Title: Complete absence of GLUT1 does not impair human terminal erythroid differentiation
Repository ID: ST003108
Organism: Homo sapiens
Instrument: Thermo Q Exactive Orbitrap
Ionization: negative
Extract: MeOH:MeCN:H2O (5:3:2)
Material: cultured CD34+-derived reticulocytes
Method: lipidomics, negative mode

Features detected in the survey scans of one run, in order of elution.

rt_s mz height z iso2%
186 961.604 1.5e5 1 -
186 858.586 1.4e5 - -
186 580.339 1.4e5 1 -
186 240.058 6.7e4 - -
186 757.550 6.2e4 - -
186 391.305 5.8e4 - -
186 754.503 4.9e4 1 -
186 976.583 4.5e4 1 -
186 828.480 4.3e4 - -
186 762.508 3.3e4 - -
186 285.207 2.9e4 - -
186 215.128 2.6e4 - -
186 141.091 2.6e4 - -
186 134.046 2.5e4 - -
186 168.066 2.4e4 - -
186 237.950 2.3e4 - -
186 225.149 2.1e4 - -
186 317.976 2.0e4 - -
186 154.050 1.6e4 - -
187 668.472 1.4e5 1 -
187 250.145 1.1e5 - -
187 749.545 1.0e5 - -
187 939.523 1.0e5 - -
187 942.495 6.5e4 - -
187 764.523 4.8e4 1 -
187 455.247 4.3e4 - -
187 947.588 2.1e4 - -
187 231.143 1.8e4 - -
187 758.498 1.1e5 - -
187 537.489 6.2e4 - -
187 804.481 5.6e4 - -
187 907.535 4.4e4 - -
187 917.489 3.2e4 - -
187 141.066 3.1e4 - -
187 437.208 2.6e4 - -
187 1028.159 2.3e4 - -
187 1159.168 2.1e4 - -
188 461.364 1.8e5 1 -
188 985.604 1.5e5 1 -
188 775.561 1.4e5 1 -
